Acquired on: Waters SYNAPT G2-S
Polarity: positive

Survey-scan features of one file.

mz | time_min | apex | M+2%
182.996 | 1.55 | 5.6e2 | -
117.935 | 1.55 | 5.4e2 | -
243.042 | 1.63 | 1.3e3 | -
264.975 | 1.63 | 1.1e3 | -
227.054 | 1.63 | 9.4e2 | -
215.103 | 1.63 | 8.5e2 | -
161.071 | 1.63 | 6.6e2 | -
199.059 | 1.76 | 1.3e3 | -
121.065 | 1.82 | 1.6e3 | -
124.076 | 1.82 | 1.5e3 | -
169.134 | 1.88 | 1.7e3 | -
241.069 | 1.88 | 1.6e3 | -
301.087 | 1.88 | 1.3e3 | -
415.120 | 1.88 | 1.2e3 | -
408.128 | 1.88 | 1.2e3 | -
285.093 | 1.88 | 1.1e3 | -
412.124 | 1.88 | 1.0e3 | -
367.101 | 1.96 | 1.6e3 | -
396.126 | 1.96 | 1.6e3 | -
453.100 | 1.96 | 1.4e3 | -
264.122 | 1.96 | 1.2e3 | -
249.124 | 1.96 | 1.2e3 | -
212.129 | 1.96 | 1.1e3 | -
410.145 | 1.96 | 1.0e3 | -
265.069 | 2.02 | 1.5e3 | -
290.103 | 2.02 | 1.5e3 | -
369.116 | 2.02 | 1.5e3 | -
280.117 | 2.02 | 1.4e3 | -
133.065 | 2.02 | 1.4e3 | -
161.060 | 2.02 | 1.4e3 | -
208.134 | 2.02 | 1.3e3 | -
250.070 | 2.02 | 1.3e3 | -
250.145 | 2.02 | 1.2e3 | -
278.140 | 2.02 | 1.2e3 | -
119.086 | 2.10 | 1.7e3 | -
403.157 | 2.10 | 1.6e3 | -
275.091 | 2.10 | 1.5e3 | -
276.086 | 2.10 | 1.4e3 | -
227.125 | 2.16 | 1.6e3 | -
205.048 | 2.16 | 1.6e3 | -
175.112 | 2.16 | 1.2e3 | -
467.114 | 2.16 | 1.0e3 | -
469.204 | 2.16 | 9.8e2 | -
186.055 | 2.24 | 1.6e3 | -
231.064 | 2.24 | 1.6e3 | -
189.091 | 2.24 | 1.6e3 | -
185.023 | 2.24 | 1.4e3 | -
248.128 | 2.24 | 1.3e3 | -
305.101 | 2.24 | 1.2e3 | -
179.107 | 2.24 | 1.0e3 | -
467.151 | 2.30 | 1.4e3 | -
221.117 | 2.30 | 7.9e2 | -
353.158 | 2.36 | 1.5e3 | -
421.110 | 2.36 | 1.5e3 | -
385.112 | 2.36 | 1.4e3 | -
277.106 | 2.36 | 1.4e3 | -
209.154 | 2.36 | 1.1e3 | -
261.113 | 2.44 | 1.6e3 | -
328.118 | 2.44 | 1.2e3 | -
283.151 | 2.44 | 1.1e3 | -
261.074 | 2.44 | 1.1e3 | -
419.095 | 2.44 | 9.5e2 | -
279.121 | 2.44 | 9.4e2 | -
291.121 | 2.50 | 1.5e3 | -
335.159 | 2.50 | 1.5e3 | -
433.109 | 2.50 | 1.0e3 | -
189.127 | 2.50 | 9.2e2 | -
255.120 | 2.50 | 8.6e2 | -
145.065 | 2.50 | 6.3e2 | -
235.132 | 2.58 | 1.3e3 | -
195.101 | 2.58 | 1.1e3 | -
260.128 | 2.58 | 1.1e3 | -
147.117 | 2.58 | 9.1e2 | -
261.130 | 2.58 | 5.6e2 | -
259.095 | 2.64 | 1.0e3 | -
103.055 | 2.64 | 9.2e2 | -
453.174 | 2.64 | 9.2e2 | -
223.132 | 2.64 | 8.7e2 | -
173.133 | 2.64 | 7.7e2 | -
161.133 | 2.64 | 7.4e2 | -
435.126 | 2.64 | 5.6e2 | -
399.164 | 2.72 | 1.2e3 | -
291.085 | 2.72 | 1.1e3 | -
455.188 | 2.72 | 6.0e2 | -
483.147 | 2.78 | 1.4e3 | -
231.102 | 2.78 | 1.2e3 | -
159.117 | 2.78 | 9.2e2 | -
194.004 | 2.78 | 8.5e2 | -
217.123 | 2.78 | 8.2e2 | -
205.123 | 2.78 | 7.9e2 | -
201.957 | 2.78 | 7.0e2 | -
201.164 | 2.78 | 6.3e2 | -
187.076 | 2.78 | 6.2e2 | -
421.148 | 2.84 | 1.2e3 | -
163.112 | 2.84 | 1.0e3 | -
128.062 | 2.84 | 9.3e2 | -
169.087 | 2.84 | 6.6e2 | -
417.115 | 2.84 | 6.5e2 | -
111.081 | 2.92 | 1.3e3 | -
175.076 | 2.92 | 1.2e3 | -
276.126 | 2.92 | 9.0e2 | -
315.122 | 2.92 | 7.8e2 | -
281.137 | 2.92 | 7.8e2 | -
481.218 | 2.97 | 1.1e3 | -
299.091 | 2.97 | 9.1e2 | -
337.163 | 2.97 | 5.8e2 | -
237.148 | 2.97 | 5.4e2 | -
271.095 | 2.97 | 4.4e2 | -
236.169 | 3.05 | 7.9e2 | -
471.185 | 3.05 | 6.5e2 | -
454.211 | 3.05 | 5.5e2 | -
288.129 | 3.05 | 5.0e2 | -
351.105 | 3.11 | 1.2e3 | -
301.073 | 3.11 | 7.2e2 | -
217.085 | 3.19 | 1.4e3 | -
119.050 | 3.19 | 1.4e3 | -
195.102 | 3.19 | 1.3e3 | -
469.172 | 3.19 | 1.0e3 | -
173.097 | 3.19 | 7.6e2 | -
353.121 | 3.19 | 6.9e2 | -
449.143 | 3.19 | 4.3e2 | -
215.143 | 3.19 | 3.4e2 | -
253.105 | 3.25 | 1.5e3 | -
409.147 | 3.25 | 1.3e3 | -
130.967 | 3.25 | 7.4e2 | -
289.104 | 3.25 | 6.8e2 | -
132.081 | 3.25 | 6.5e2 | -
243.065 | 3.25 | 6.3e2 | -
473.198 | 3.31 | 1.6e3 | -
301.118 | 3.31 | 5.3e2 | -
116.952 | 3.31 | 2.9e2 | -
136.932 | 3.39 | 8.0e2 | -
225.124 | 3.39 | 7.7e2 | -
209.938 | 3.39 | 6.5e2 | -
251.089 | 3.39 | 4.6e2 | -
155.107 | 3.39 | 4.3e2 | -
117.070 | 3.44 | 1.5e3 | -
330.136 | 3.44 | 9.6e2 | -
264.126 | 3.44 | 8.1e2 | -
371.167 | 3.44 | 7.1e2 | -
445.167 | 3.44 | 5.7e2 | -
231.061 | 3.44 | 4.9e2 | -
280.097 | 3.44 | 4.6e2 | -
424.130 | 3.44 | 3.4e2 | -
317.121 | 3.44 | 3.3e2 | -
218.082 | 3.44 | 3.0e2 | -
247.093 | 3.52 | 1.1e3 | -
196.912 | 3.52 | 3.8e2 | -
189.128 | 3.52 | 3.0e2 | -
316.212 | 3.58 | 1.5e3 | -
219.065 | 3.58 | 1.1e3 | -
456.186 | 3.58 | 8.6e2 | -
393.201 | 3.58 | 5.3e2 | -
222.110 | 3.58 | 3.2e2 | -
231.136 | 3.66 | 1.4e3 | -
209.154 | 3.66 | 7.9e2 | -
429.180 | 3.66 | 5.5e2 | -
401.142 | 3.72 | 9.2e2 | -
309.937 | 3.72 | 2.8e2 | -
497.125 | 3.77 | 1.4e3 | -
477.137 | 3.77 | 1.4e3 | -
379.100 | 3.77 | 1.1e3 | -
167.107 | 3.77 | 1.1e3 | -
305.101 | 3.77 | 1.0e3 | -
237.110 | 3.77 | 4.6e2 | -
505.130 | 3.77 | 3.3e2 | -
423.127 | 3.85 | 1.5e3 | -
343.137 | 3.85 | 1.4e3 | -
421.111 | 3.85 | 1.3e3 | -
215.106 | 3.85 | 1.1e3 | -
273.111 | 3.85 | 4.8e2 | -
384.140 | 3.85 | 4.6e2 | -
277.141 | 3.85 | 3.9e2 | -
425.177 | 3.91 | 1.6e3 | -
199.180 | 3.91 | 1.5e3 | -
268.910 | 3.91 | 1.1e3 | -
147.044 | 3.99 | 8.0e2 | -
220.110 | 3.99 | 4.7e2 | -
179.918 | 3.99 | 4.1e2 | -
166.960 | 3.99 | 3.5e2 | -
245.116 | 4.05 | 8.1e2 | -
263.128 | 4.05 | 7.9e2 | -
247.892 | 4.05 | 3.7e2 | -
431.133 | 4.13 | 1.6e3 | -
133.065 | 4.13 | 1.4e3 | -
261.112 | 4.13 | 1.2e3 | -
287.091 | 4.13 | 1.1e3 | -
548.273 | 4.13 | 8.8e2 | -
281.101 | 4.13 | 8.7e2 | -
182.058 | 4.13 | 6.3e2 | -
399.167 | 4.13 | 5.6e2 | -
171.101 | 4.13 | 4.3e2 | -
523.254 | 4.13 | 3.8e2 | -
152.072 | 4.13 | 2.9e2 | -
103.956 | 4.13 | 2.6e2 | -
457.203 | 4.18 | 1.3e3 | -
138.990 | 4.18 | 4.2e2 | -
135.993 | 4.18 | 2.6e2 | -
138.962 | 4.18 | 2.0e2 | -
117.070 | 4.24 | 1.3e3 | -
473.199 | 4.24 | 1.3e3 | -
215.128 | 4.24 | 8.9e2 | -
116.976 | 4.24 | 5.2e2 | -
159.117 | 4.32 | 1.6e3 | -
283.094 | 4.32 | 1.3e3 | -
385.147 | 4.32 | 1.2e3 | -
143.086 | 4.32 | 1.2e3 | -
128.063 | 4.32 | 1.1e3 | -
413.142 | 4.32 | 1.0e3 | -
409.184 | 4.32 | 9.6e2 | -
183.117 | 4.32 | 7.9e2 | -
115.055 | 4.32 | 7.3e2 | -
173.096 | 4.32 | 7.2e2 | -
141.070 | 4.32 | 7.0e2 | -
414.269 | 4.32 | 6.4e2 | -
157.102 | 4.32 | 6.0e2 | -
155.086 | 4.32 | 5.8e2 | -
207.139 | 4.32 | 4.4e2 | -
221.083 | 4.32 | 4.4e2 | -
307.153 | 4.32 | 4.3e2 | -
175.148 | 4.32 | 3.3e2 | -
405.115 | 4.32 | 3.1e2 | -
185.133 | 4.32 | 3.0e2 | -
165.128 | 4.38 | 1.6e3 | -
203.070 | 4.38 | 1.6e3 | -
223.132 | 4.38 | 1.5e3 | -
177.127 | 4.38 | 1.5e3 | -
147.117 | 4.38 | 1.5e3 | -
205.122 | 4.38 | 1.4e3 | -
201.128 | 4.38 | 1.4e3 | -
171.081 | 4.38 | 1.4e3 | -
145.102 | 4.38 | 1.4e3 | -
326.082 | 4.38 | 1.3e3 | -
415.143 | 4.38 | 1.3e3 | -
199.076 | 4.38 | 1.3e3 | -
199.021 | 4.38 | 1.3e3 | -
235.096 | 4.38 | 1.0e3 | -
211.111 | 4.38 | 1.0e3 | -
109.102 | 4.38 | 1.0e3 | -
189.127 | 4.38 | 1.0e3 | -
131.086 | 4.38 | 9.5e2 | -
119.086 | 4.38 | 7.8e2 | -
229.086 | 4.38 | 7.6e2 | -
179.107 | 4.38 | 6.8e2 | -
281.137 | 4.38 | 6.7e2 | -
251.092 | 4.38 | 6.2e2 | -
181.123 | 4.38 | 5.8e2 | -
137.133 | 4.38 | 5.5e2 | -
171.117 | 4.38 | 5.2e2 | -
339.179 | 4.38 | 3.9e2 | -
123.043 | 4.38 | 3.7e2 | -
113.940 | 4.38 | 3.2e2 | -
175.112 | 4.46 | 1.1e3 | -
245.895 | 4.46 | 7.0e2 | -
451.155 | 4.46 | 6.7e2 | -
315.088 | 4.46 | 5.9e2 | -
110.009 | 4.46 | 4.9e2 | -
107.050 | 4.46 | 3.5e2 | -
124.957 | 4.46 | 3.2e2 | -
111.969 | 4.46 | 3.0e2 | -
193.916 | 4.46 | 3.0e2 | -
275.091 | 4.46 | 2.2e2 | -
158.004 | 4.46 | 1.9e2 | -
250.900 | 4.52 | 5.0e2 | -
123.117 | 4.52 | 2.4e2 | -
392.137 | 4.59 | 1.6e3 | -
235.133 | 4.59 | 1.3e3 | -
453.104 | 4.59 | 9.8e2 | -
114.972 | 4.59 | 7.2e2 | -
291.118 | 4.59 | 5.5e2 | -
193.132 | 4.59 | 5.4e2 | -
112.956 | 4.65 | 9.5e2 | -
299.201 | 4.65 | 7.8e2 | -
102.014 | 4.65 | 4.8e2 | -
227.885 | 4.65 | 2.5e2 | -
236.939 | 4.71 | 1.0e3 | -
237.935 | 4.71 | 6.1e2 | -
411.198 | 4.71 | 3.6e2 | -
130.008 | 4.71 | 2.8e2 | -
156.044 | 4.71 | 2.6e2 | -
220.934 | 4.71 | 2.2e2 | -
223.908 | 4.79 | 6.5e2 | -
280.098 | 4.79 | 2.5e2 | -
290.859 | 4.79 | 2.0e2 | -
218.929 | 4.84 | 9.3e2 | -
553.235 | 4.84 | 8.9e2 | -
413.141 | 4.84 | 8.1e2 | -
223.169 | 4.84 | 4.1e2 | -
203.070 | 4.92 | 1.3e3 | -
144.992 | 4.92 | 1.1e3 | -
293.137 | 4.92 | 1.0e3 | -
149.908 | 4.92 | 1.8e2 | -
191.107 | 4.98 | 1.5e3 | -
265.143 | 4.98 | 1.3e3 | -
553.240 | 4.98 | 1.2e3 | -
149.097 | 4.98 | 8.4e2 | -
306.189 | 4.98 | 6.9e2 | -
181.086 | 4.98 | 5.5e2 | -
263.127 | 4.98 | 5.0e2 | -
109.066 | 4.98 | 4.0e2 | -
224.031 | 4.98 | 2.1e2 | -
158.962 | 5.06 | 9.9e2 | -
131.050 | 5.06 | 6.7e2 | -
101.941 | 5.06 | 3.6e2 | -
213.110 | 5.06 | 3.5e2 | -
357.842 | 5.06 | 3.2e2 | -
166.960 | 5.06 | 3.1e2 | -
467.189 | 5.06 | 3.1e2 | -
179.069 | 5.06 | 3.1e2 | -
307.860 | 5.06 | 2.9e2 | -
201.887 | 5.06 | 2.7e2 | -
159.957 | 5.12 | 1.4e3 | -
126.972 | 5.12 | 1.3e3 | -
263.091 | 5.12 | 8.7e2 | -
207.102 | 5.12 | 8.2e2 | -
192.949 | 5.12 | 7.3e2 | -
327.168 | 5.12 | 2.9e2 | -
431.187 | 5.12 | 2.1e2 | -
309.934 | 5.12 | 2.0e2 | -
102.955 | 5.12 | 1.9e2 | -
253.196 | 5.17 | 1.5e3 | -
429.172 | 5.17 | 1.3e3 | -
317.212 | 5.17 | 7.4e2 | -
287.101 | 5.17 | 6.5e2 | -
214.918 | 5.17 | 5.3e2 | -
191.071 | 5.17 | 4.5e2 | -
409.181 | 5.17 | 4.3e2 | -
194.929 | 5.17 | 2.8e2 | -
138.964 | 5.17 | 2.8e2 | -
124.088 | 5.17 | 2.5e2 | -
129.015 | 5.17 | 2.0e2 | -
192.931 | 5.17 | 1.9e2 | -
125.097 | 5.25 | 1.2e3 | -
235.168 | 5.25 | 1.1e3 | -
370.222 | 5.25 | 9.8e2 | -
151.923 | 5.25 | 9.8e2 | -
345.178 | 5.25 | 9.4e2 | -
168.103 | 5.25 | 6.2e2 | -
245.078 | 5.25 | 4.1e2 | -
309.184 | 5.25 | 4.0e2 | -
199.181 | 5.25 | 3.8e2 | -
213.923 | 5.25 | 3.1e2 | -
108.081 | 5.25 | 3.0e2 | -
230.891 | 5.25 | 2.2e2 | -
141.959 | 5.31 | 1.3e3 | -
223.094 | 5.31 | 1.2e3 | -
268.911 | 5.31 | 1.2e3 | -
209.939 | 5.31 | 8.4e2 | -
208.944 | 5.31 | 8.0e2 | -
149.061 | 5.31 | 6.5e2 | -
239.059 | 5.31 | 5.3e2 | -
145.930 | 5.31 | 2.9e2 | -
138.054 | 5.31 | 1.9e2 | -
175.076 | 5.39 | 1.2e3 | -
117.935 | 5.39 | 9.8e2 | -
130.967 | 5.39 | 9.1e2 | -
363.105 | 5.39 | 8.8e2 | -
142.967 | 5.39 | 8.0e2 | -
331.209 | 5.39 | 7.2e2 | -
209.928 | 5.39 | 6.6e2 | -
475.121 | 5.39 | 6.2e2 | -
181.933 | 5.39 | 5.7e2 | -
116.951 | 5.39 | 4.1e2 | -
220.113 | 5.39 | 3.5e2 | -
229.123 | 5.44 | 1.5e3 | -
115.055 | 5.44 | 1.4e3 | -
440.167 | 5.44 | 8.3e2 | -
107.050 | 5.44 | 5.5e2 | -
425.147 | 5.44 | 4.3e2 | -
173.984 | 5.44 | 2.6e2 | -
401.179 | 5.52 | 1.4e3 | -
409.149 | 5.52 | 1.2e3 | -
167.918 | 5.52 | 8.6e2 | -
405.115 | 5.52 | 3.5e2 | -
270.908 | 5.52 | 2.1e2 | -
191.941 | 5.58 | 6.2e2 | -
135.993 | 5.58 | 3.9e2 | -
309.938 | 5.58 | 3.4e2 | -
288.921 | 5.58 | 2.9e2 | -
156.043 | 5.58 | 2.5e2 | -
345.189 | 5.64 | 1.1e3 | -
323.111 | 5.64 | 4.4e2 | -
247.098 | 5.72 | 1.4e3 | -
269.136 | 5.72 | 1.3e3 | -
203.107 | 5.77 | 1.6e3 | -
209.117 | 5.77 | 9.0e2 | -
215.126 | 5.77 | 4.9e2 | -
415.156 | 5.77 | 4.4e2 | -
199.180 | 5.77 | 4.2e2 | -
301.162 | 5.85 | 7.9e2 | -
449.142 | 5.85 | 5.5e2 | -
131.951 | 5.85 | 5.3e2 | -
282.221 | 5.85 | 4.3e2 | -
104.071 | 5.85 | 3.9e2 | -
199.148 | 5.91 | 1.5e3 | -
451.157 | 5.91 | 1.3e3 | -
236.168 | 5.91 | 1.3e3 | -
128.063 | 5.91 | 1.3e3 | -
141.070 | 5.91 | 1.2e3 | -
479.153 | 5.91 | 1.2e3 | -
